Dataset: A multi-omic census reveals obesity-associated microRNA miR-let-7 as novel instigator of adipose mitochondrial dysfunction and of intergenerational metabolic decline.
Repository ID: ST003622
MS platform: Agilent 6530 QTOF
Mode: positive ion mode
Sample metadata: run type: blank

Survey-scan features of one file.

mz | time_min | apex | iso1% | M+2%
318.887 | 8.21 | 1.3e3 | - | -
269.865 | 8.21 | 1.3e3 | - | -
639.396 | 8.21 | 1.1e3 | - | -
873.617 | 8.21 | 1.1e3 | - | -
469.321 | 8.21 | 1.0e3 | - | -
252.989 | 8.21 | 1.0e3 | - | -
576.399 | 8.21 | 1.0e3 | - | -
727.451 | 8.21 | 9.2e2 | 70 | -
532.378 | 8.21 | 9.1e2 | - | -
683.414 | 8.21 | 8.9e2 | - | -
429.298 | 8.21 | 8.7e2 | - | -
554.369 | 8.21 | 7.8e2 | - | -
165.924 | 8.21 | 3.5e3 | - | -
233.911 | 8.21 | 2.4e3 | - | -
173.077 | 8.21 | 1.9e3 | - | -
282.073 | 8.21 | 1.5e3 | - | -
167.921 | 8.21 | 9.3e2 | - | -
64.977 | 8.21 | 9.3e2 | - | -
428.247 | 8.21 | 9.0e2 | - | -
455.302 | 8.22 | 2.7e3 | 32 | -
485.190 | 8.22 | 2.6e3 | - | -
619.429 | 8.22 | 1.3e3 | - | -
901.417 | 8.22 | 3.1e3 | 31 | -
284.908 | 8.22 | 1.8e3 | - | -
487.173 | 8.22 | 9.8e2 | - | -
218.919 | 8.23 | 3.2e3 | - | -
352.895 | 8.23 | 2.9e3 | - | -
135.001 | 8.23 | 2.3e3 | - | -
118.122 | 8.23 | 1.5e3 | - | -
354.892 | 8.23 | 1.1e3 | - | -
478.840 | 8.23 | 9.6e2 | - | -
548.824 | 8.23 | 7.9e2 | - | -
411.118 | 8.23 | 3.5e3 | - | -
104.107 | 8.23 | 2.8e3 | - | -
420.882 | 8.23 | 2.7e3 | - | -
624.844 | 8.23 | 2.2e3 | - | -
488.871 | 8.23 | 2.1e3 | - | -
515.086 | 8.23 | 2.0e3 | - | -
692.831 | 8.23 | 1.9e3 | - | -
760.814 | 8.23 | 1.6e3 | - | -
828.804 | 8.23 | 1.5e3 | - | -
997.684 | 8.23 | 1.5e3 | - | -
651.057 | 8.23 | 1.2e3 | - | -
270.977 | 8.23 | 1.1e3 | - | -
105.042 | 8.23 | 1.1e3 | - | -
515.887 | 8.23 | 9.9e2 | - | -
422.880 | 8.23 | 9.7e2 | - | -
787.028 | 8.23 | 9.4e2 | - | -
558.858 | 8.23 | 9.3e2 | - | -
719.851 | 8.23 | 7.5e2 | - | -
479.104 | 8.24 | 2.7e3 | 23 | -
1032.766 | 8.24 | 1.2e3 | - | -
964.780 | 8.24 | 1.2e3 | - | -
447.895 | 8.24 | 8.6e2 | - | -
751.049 | 8.24 | 8.2e2 | - | -
787.834 | 8.24 | 7.7e2 | - | -
583.877 | 8.24 | 7.4e2 | - | -
194.117 | 8.24 | 3.1e3 | - | -
804.838 | 8.24 | 7.7e2 | - | -
872.834 | 8.25 | 9.3e2 | - | -
975.804 | 8.25 | 1.3e3 | 41 | -
1008.813 | 8.25 | 1.2e3 | - | -
355.151 | 8.26 | 2.5e3 | - | -
514.873 | 8.26 | 2.4e3 | - | -
609.280 | 8.26 | 1.7e3 | 48 | -
423.138 | 8.26 | 1.4e3 | - | -
106.951 | 8.26 | 1.2e3 | - | -
132.004 | 8.26 | 8.3e2 | - | -
697.083 | 8.27 | 2.9e3 | 24 | -
922.795 | 8.27 | 1.5e3 | - | -
228.957 | 8.27 | 9.8e2 | - | -
195.124 | 8.27 | 7.6e2 | - | -
629.096 | 8.27 | 3.5e3 | 27 | 10
765.069 | 8.27 | 2.1e3 | 30 | -
833.059 | 8.27 | 2.0e3 | 33 | -
901.048 | 8.27 | 1.4e3 | 37 | -
786.822 | 8.27 | 1.2e3 | - | -
969.034 | 8.27 | 1.1e3 | 42 | -
1037.020 | 8.27 | 1.0e3 | - | -
691.304 | 8.27 | 1.0e3 | - | -
509.287 | 8.27 | 8.5e2 | - | -
582.863 | 8.28 | 1.7e3 | - | -
718.838 | 8.28 | 1.5e3 | - | -
373.124 | 8.28 | 1.2e3 | - | -
990.787 | 8.28 | 9.8e2 | - | -
438.380 | 8.28 | 7.7e2 | - | -
854.811 | 8.28 | 1.3e3 | - | -
378.900 | 8.29 | 2.4e3 | - | -
514.877 | 8.29 | 2.1e3 | - | -
650.850 | 8.29 | 1.5e3 | - | -
391.281 | 8.29 | 7.9e2 | - | -
501.160 | 8.29 | 7.6e2 | - | -
310.916 | 8.29 | 1.6e3 | - | -
447.343 | 8.29 | 9.9e2 | - | -
485.195 | 8.29 | 8.6e2 | - | -
400.179 | 8.29 | 8.2e2 | - | -
509.098 | 8.29 | 7.3e2 | - | -
399.180 | 8.30 | 3.2e3 | - | -
446.888 | 8.30 | 2.2e3 | - | -
467.172 | 8.30 | 1.3e3 | - | -
